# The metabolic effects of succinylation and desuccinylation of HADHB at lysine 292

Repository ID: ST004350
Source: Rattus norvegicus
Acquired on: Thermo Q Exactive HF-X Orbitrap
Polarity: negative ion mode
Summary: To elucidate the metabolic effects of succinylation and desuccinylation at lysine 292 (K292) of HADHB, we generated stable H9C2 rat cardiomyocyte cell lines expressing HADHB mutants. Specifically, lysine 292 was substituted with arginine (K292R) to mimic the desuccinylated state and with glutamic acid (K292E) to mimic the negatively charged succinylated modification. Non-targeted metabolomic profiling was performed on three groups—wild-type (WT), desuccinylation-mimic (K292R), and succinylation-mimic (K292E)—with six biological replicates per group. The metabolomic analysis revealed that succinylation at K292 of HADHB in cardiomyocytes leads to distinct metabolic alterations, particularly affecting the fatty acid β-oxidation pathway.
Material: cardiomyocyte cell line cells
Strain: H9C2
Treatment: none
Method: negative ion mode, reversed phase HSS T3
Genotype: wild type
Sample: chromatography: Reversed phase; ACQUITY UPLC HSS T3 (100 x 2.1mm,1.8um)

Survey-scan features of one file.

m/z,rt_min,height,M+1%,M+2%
253.217,8.81,1.5e6,-,-
279.232,8.81,1.5e6,-,-
847.618,8.81,1.3e6,-,-
257.239,8.81,1.1e6,-,-
188.881,8.81,6.3e5,-,-
242.966,8.81,5.9e5,-,-
329.249,8.81,5.2e5,-,-
269.249,8.82,4.8e6,-,-
164.071,8.82,3.8e6,-,-
186.883,8.82,2.3e6,-,-
389.290,8.82,2.0e6,-,-
151.061,8.82,1.4e6,-,-
194.876,8.82,1.0e6,-,-
151.025,8.82,9.8e5,-,-
799.536,8.82,7.0e5,-,-
196.875,8.82,5.5e5,-,-
244.965,8.82,5.1e5,-,-
94.980,8.83,1.9e6,-,-
764.527,8.83,1.8e6,-,-
192.880,8.83,6.6e5,-,-
739.539,8.83,6.3e5,-,-
253.092,8.83,6.0e5,-,-
237.950,8.83,5.5e5,-,-
133.050,8.83,5.4e5,-,-
346.056,8.85,1.5e6,-,-
738.536,8.85,7.3e5,-,-
170.833,8.86,1.5e6,-,-
172.830,8.86,1.1e6,-,-
192.958,8.87,1.1e6,-,-
168.836,8.87,9.2e5,-,-
137.986,8.87,7.7e5,-,-
294.480,8.88,2.8e6,-,-
199.804,8.88,1.4e6,-,-
115.920,8.88,1.0e6,-,-
116.917,8.88,9.3e5,-,-
323.028,8.88,8.0e5,-,-
257.819,8.88,7.7e5,-,-
255.822,8.88,7.7e5,-,-
100.925,8.88,5.5e5,-,-
177.912,8.89,4.3e6,13,38
197.808,8.89,3.2e6,-,-
153.868,8.89,1.4e6,-,-
136.891,8.89,1.1e6,-,-
119.946,8.89,1.0e6,-,-
221.852,8.89,8.4e5,-,-
141.935,8.89,6.0e5,-,-
174.933,8.89,5.6e5,-,-
146.965,8.91,5.2e6,-,-
134.893,8.91,3.3e6,-,-
195.810,8.91,2.4e6,-,-
174.886,8.91,1.2e6,-,-
155.865,8.91,9.3e5,-,-
198.931,8.91,9.2e5,-,-
379.314,8.91,8.6e5,-,-
199.962,8.91,7.3e5,-,-
161.912,8.91,5.4e5,-,-
99.925,8.92,3.2e6,-,-
216.853,8.92,1.2e6,-,-
96.976,8.92,7.2e5,-,-
156.943,8.92,7.1e5,-,-
225.933,8.92,7.0e5,-,-
260.974,8.92,5.3e5,-,-
243.899,8.92,5.2e5,-,-
846.613,8.94,9.1e5,-,-
506.917,8.94,6.1e5,-,-
549.953,8.94,6.0e5,-,-
282.966,8.96,2.7e6,-,-
154.974,8.96,7.9e5,-,-
219.854,8.96,6.5e5,-,-
181.947,8.96,6.2e5,-,-
524.928,8.97,1.9e6,-,-
261.961,8.97,1.6e6,-,-
181.008,8.98,5.6e6,-,-
529.946,8.98,1.1e6,-,-
523.943,8.98,8.7e5,-,-
294.981,8.98,5.5e5,-,-
274.472,8.99,6.5e5,-,-
408.938,8.99,5.3e5,-,-
213.017,8.99,5.1e5,-,-
160.841,9.01,5.3e6,-,-
390.964,9.01,5.5e5,-,-
268.869,9.01,5.1e5,-,-
187.860,9.02,3.0e6,-,-
273.474,9.02,2.4e6,-,-
138.998,9.02,1.4e6,-,-
313.457,9.02,1.1e6,-,-
548.957,9.02,9.1e5,-,-
188.984,9.02,6.9e5,-,-
210.900,9.02,6.7e5,-,-
234.158,9.02,5.5e5,-,-
255.029,9.02,5.3e5,-,-
235.949,9.03,1.0e6,-,-
206.935,9.03,5.7e5,-,-
627.920,9.03,5.7e5,-,-
211.905,9.04,7.5e5,-,-
162.838,9.06,5.0e6,-,-
292.913,9.06,1.3e6,-,-
268.941,9.07,1.9e6,-,-
230.868,9.07,7.0e5,-,-
392.120,9.07,6.5e5,-,-
